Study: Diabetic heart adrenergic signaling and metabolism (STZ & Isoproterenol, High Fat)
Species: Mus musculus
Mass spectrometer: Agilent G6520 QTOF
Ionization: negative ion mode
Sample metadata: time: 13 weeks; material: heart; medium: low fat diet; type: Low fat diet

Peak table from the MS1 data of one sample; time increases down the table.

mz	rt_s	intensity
719.038	1305	2.1e3
267.068	1305	1.9e3
350.038	1305	1.7e3
528.980	1305	1.6e3
386.989	1305	1.4e3
1087.073	1305	1.4e3
373.029	1305	1.2e3
577.048	1306	1.8e3
1081.068	1306	1.7e3
1087.080	1306	1.5e3
138.977	1307	1.3e3
450.008	1307	1.1e3
388.991	1307	1.1e3
96.968	1308	1.5e3
582.959	1308	1.4e3
78.958	1308	1.3e3
777.004	1308	1.2e3
405.995	1308	1.1e3
739.035	1309	3.6e3
426.992	1309	3.3e3
442.945	1309	1.5e3
451.006	1310	3.7e3
390.996	1310	2.6e3
484.971	1310	1.7e3
756.028	1310	1.1e3
280.230	1310	9.1e2
432.994	1312	1.3e3
385.989	1313	1.9e3
420.960	1313	1.6e3
524.935	1314	2.6e3
114.931	1315	7.9e2
351.853	1316	2.2e3
428.980	1316	1.2e3
117.927	1316	8.5e2
761.017	1316	8.3e2
274.876	1317	4.0e3
192.907	1317	3.0e3
426.983	1317	2.5e3
159.888	1317	2.4e3
135.892	1317	1.9e3
270.886	1317	1.6e3
132.899	1317	9.4e2
137.888	1317	8.2e2
428.828	1318	1.4e3
332.849	1318	8.7e2
159.889	1319	2.0e3
352.852	1319	1.5e3
938.982	1319	9.7e2
484.966	1320	7.9e2
256.232	1322	1.0e3
229.007	1325	2.2e3
637.101	1326	1.4e3
303.078	1327	2.9e3
168.026	1327	1.9e3
115.001	1327	1.2e3
132.027	1328	3.3e3
285.068	1328	1.4e3
227.062	1328	1.2e3
280.006	1328	9.8e2
325.098	1329	1.1e3
646.107	1329	8.1e2
588.134	1330	2.1e3
202.031	1330	1.7e3
96.007	1330	1.2e3
422.078	1330	1.1e3
260.913	1330	8.5e2
320.045	1331	3.9e3
597.136	1331	1.6e3
513.981	1331	1.2e3
700.097	1331	8.1e2
436.005	1332	3.5e3
684.125	1332	2.6e3
665.139	1332	8.5e2
686.107	1333	1.4e3
189.036	1335	1.2e3
233.919	1336	3.4e3
292.885	1336	3.2e3
275.012	1336	1.7e3
234.917	1337	3.3e3
366.884	1337	8.0e2
312.899	1338	1.5e3
364.882	1338	1.4e3
487.273	1338	9.0e2
330.854	1338	8.3e2
208.930	1339	3.8e3
214.909	1339	2.0e3
210.926	1339	1.9e3
310.896	1339	1.6e3
335.893	1339	1.1e3
294.883	1339	8.7e2
370.862	1339	7.9e2
687.041	1340	1.2e3
293.885	1340	1.0e3
386.979	1341	3.7e3
309.004	1341	2.4e3
125.022	1341	2.1e3
385.982	1341	9.6e2
256.231	1341	9.0e2
282.246	1341	8.7e2
259.915	1342	1.3e3
332.024	1342	1.3e3
461.264	1343	1.2e3
156.945	1347	1.1e3
154.989	1348	1.8e3
579.014	1349	2.9e3
580.033	1349	1.8e3
111.101	1349	9.1e2
116.023	1351	2.8e3
346.046	1351	9.0e2
270.951	1351	8.1e2
296.989	1352	2.5e3
198.950	1352	2.4e3
248.971	1353	1.2e3
147.026	1354	3.4e3
87.007	1354	3.1e3
85.028	1355	3.0e3
212.996	1356	2.8e3
154.992	1356	2.1e3
425.085	1356	1.8e3
410.074	1356	1.3e3
112.046	1356	1.2e3
378.984	1357	3.1e3
449.943	1357	1.9e3
67.018	1357	1.3e3
661.058	1357	9.7e2
169.003	1357	8.3e2
301.008	1358	2.0e3
286.913	1358	1.3e3
256.228	1359	7.8e2
451.940	1361	2.0e3
764.035	1361	1.3e3
487.271	1361	7.8e2
452.938	1362	1.5e3
375.964	1362	8.6e2
528.915	1363	1.5e3
377.986	1363	9.2e2
134.892	1363	8.3e2
580.036	1365	1.5e3
116.958	1367	1.5e3
184.981	1367	1.1e3
112.049	1367	9.4e2
282.246	1368	9.7e2
196.900	1370	1.1e3
310.894	1372	1.5e3
259.916	1372	1.2e3
330.910	1373	7.8e2
229.007	1374	1.4e3
156.942	1374	1.4e3
196.970	1375	1.3e3
366.878	1378	8.9e2
194.906	1379	3.1e3
442.855	1379	7.8e2
168.988	1380	1.6e3
314.897	1380	9.7e2
324.940	1381	9.4e2
210.927	1382	2.6e3
357.083	1382	8.7e2
294.884	1383	1.1e3
272.878	1384	2.6e3
318.878	1384	7.9e2
314.902	1385	9.8e2
132.931	1385	8.5e2
352.853	1386	8.7e2
257.919	1387	1.8e3
280.235	1389	9.5e2
395.861	1391	9.3e2
440.864	1392	9.9e2
474.833	1393	9.2e2
350.853	1393	8.0e2
311.901	1395	8.7e2
352.850	1397	1.1e3
330.912	1397	8.1e2
338.890	1398	1.0e3
233.038	1398	9.7e2
196.901	1399	1.8e3
332.855	1401	9.2e2
314.899	1402	1.1e3
294.884	1403	9.7e2
256.232	1404	8.7e2
150.967	1405	1.0e3
711.926	1405	7.9e2
168.978	1406	3.0e3
402.986	1406	8.8e2
228.944	1406	8.6e2
324.930	1407	2.7e3
78.957	1407	2.1e3
402.906	1407	1.9e3
246.954	1407	1.1e3
474.838	1408	8.4e2
176.042	1410	8.6e2
335.896	1414	1.4e3
356.075	1414	9.8e2
138.937	1415	1.2e3
713.162	1416	1.5e3
287.906	1416	1.4e3
713.157	1418	1.1e3
397.857	1420	1.2e3
293.885	1420	1.1e3
263.001	1421	1.9e3
357.082	1421	8.9e2
257.920	1422	1.8e3
274.876	1423	1.5e3
440.863	1424	1.2e3
280.232	1424	8.7e2
287.909	1425	1.1e3
116.957	1426	1.5e3
1121.997	1426	8.2e2
260.914	1427	1.4e3
418.104	1429	2.3e3
366.881	1430	1.2e3
289.903	1431	8.7e2
210.926	1432	2.4e3
156.943	1435	1.7e3
330.910	1435	1.1e3
395.860	1436	9.9e2
293.886	1437	1.0e3
194.914	1441	1.9e3
337.892	1441	1.8e3
347.032	1442	1.3e3
234.917	1443	4.0e3
294.884	1445	1.2e3
380.898	1447	8.8e2
120.032	1450	7.8e2
332.852	1452	9.0e2
194.911	1455	2.0e3
580.033	1455	8.2e2
398.856	1456	9.7e2
256.233	1456	8.8e2
357.082	1457	1.1e3
534.799	1458	1.4e3
370.862	1458	1.1e3
158.922	1458	1.0e3
450.939	1458	8.3e2
263.000	1459	4.0e3
483.970	1459	1.0e3
306.071	1460	3.4e3
463.967	1460	2.4e3
347.035	1460	1.4e3
346.049	1460	1.4e3
412.819	1460	1.1e3
408.004	1460	1.1e3
229.006	1460	1.0e3
456.825	1460	1.0e3
350.853	1460	9.0e2
505.967	1460	8.7e2
503.989	1461	2.7e3
474.833	1461	1.9e3
485.968	1461	1.2e3
469.973	1461	1.1e3
294.881	1461	1.0e3
581.959	1461	9.7e2
396.857	1462	3.9e3
525.972	1462	9.0e2
371.967	1462	7.8e2
709.925	1463	1.6e3
294.987	1463	1.1e3
395.860	1465	1.3e3
380.895	1466	8.7e2
345.003	1470	2.6e3
360.963	1470	9.5e2
338.981	1471	3.5e3
366.881	1471	1.1e3
176.042	1471	9.2e2
257.918	1472	1.7e3
337.891	1474	1.5e3
338.889	1475	1.5e3
174.951	1476	2.1e3
280.231	1479	9.5e2
534.793	1480	8.2e2
314.898	1482	1.1e3
311.900	1483	8.8e2
276.927	1483	7.9e2
364.882	1484	2.1e3
194.914	1486	1.8e3
293.883	1486	9.6e2
330.907	1487	1.0e3
311.903	1487	9.4e2
257.917	1489	1.7e3
314.899	1489	8.9e2
276.921	1489	8.0e2
337.894	1491	1.3e3
116.956	1492	1.6e3
370.861	1496	1.3e3
332.853	1496	8.1e2
293.886	1497	1.3e3
318.880	1497	1.1e3
260.916	1497	9.7e2
194.909	1498	2.6e3
677.977	1501	1.2e3
312.989	1501	9.4e2
398.854	1501	9.4e2
78.958	1502	1.4e3
347.038	1502	1.2e3
230.662	1502	8.4e2
338.484	1503	3.0e3
299.495	1503	2.7e3
382.093	1503	2.5e3
310.896	1503	2.4e3
274.875	1503	1.9e3
312.494	1503	1.8e3
329.480	1503	1.4e3
925.121	1503	8.8e2
500.011	1504	3.1e3
172.520	1504	2.6e3
206.064	1504	2.2e3
294.884	1504	1.3e3
273.506	1504	1.2e3
504.016	1504	1.1e3
377.473	1504	9.4e2
535.073	1504	9.1e2
268.497	1504	8.3e2
566.028	1504	8.2e2
346.049	1505	3.7e3
581.987	1505	2.5e3
293.885	1505	1.7e3
506.020	1505	1.4e3
562.009	1505	1.2e3
238.514	1505	1.1e3
250.052	1505	1.0e3
625.997	1505	9.0e2
162.074	1505	8.9e2
269.512	1506	3.2e3
599.999	1506	1.8e3
342.476	1506	1.4e3
347.043	1506	1.3e3
176.043	1506	8.8e2
251.504	1506	8.7e2
442.059	1506	8.5e2
339.484	1506	8.3e2
238.511	1506	8.2e2
347.490	1506	7.8e2
266.084	1507	2.1e3
352.851	1507	1.3e3
209.033	1507	1.3e3
229.009	1507	8.3e2
233.040	1507	8.0e2
251.502	1508	1.4e3
115.002	1508	9.6e2
314.901	1508	9.5e2
256.230	1509	1.0e3
230.911	1509	8.4e2
155.943	1510	1.6e3
280.229	1515	7.9e2
370.861	1519	1.1e3
366.879	1520	9.2e2
283.257	1521	2.0e3
380.896	1522	8.2e2
318.879	1523	9.6e2
230.526	1524	8.6e2
259.916	1525	1.6e3
318.883	1525	8.2e2
293.884	1528	1.0e3
412.817	1530	8.4e2
474.833	1531	1.3e3
116.957	1532	1.7e3
332.851	1533	9.5e2
194.917	1534	1.8e3
274.877	1536	1.5e3
335.895	1540	1.7e3
456.823	1543	9.6e2
442.008	1543	9.0e2
268.895	1543	7.9e2
332.857	1544	1.0e3
276.925	1547	8.8e2
194.922	1548	1.7e3
808.098	1549	1.9e3
294.881	1550	9.7e2
196.900	1551	1.9e3
122.966	1552	1.8e3
330.898	1552	9.4e2
347.030	1552	7.8e2
372.963	1553	1.1e3
314.898	1553	1.1e3
338.888	1555	1.4e3
398.854	1555	1.1e3
260.913	1556	1.2e3
332.852	1556	8.1e2
312.901	1558	2.7e3
314.901	1558	1.3e3
194.918	1559	1.7e3
293.886	1559	9.0e2
1112.964	1562	1.1e3
358.873	1562	9.0e2
311.901	1563	1.3e3
440.864	1564	1.4e3
347.035	1565	9.0e2
338.892	1566	1.1e3
380.897	1568	8.1e2
138.936	1569	1.1e3
174.951	1570	2.1e3
314.898	1570	1.0e3
176.041	1571	9.7e2
173.954	1572	2.1e3
366.882	1572	1.1e3
257.919	1574	2.1e3
194.915	1576	1.6e3
294.885	1576	9.6e2
456.824	1576	8.9e2
230.911	1577	9.2e2
330.909	1578	1.1e3
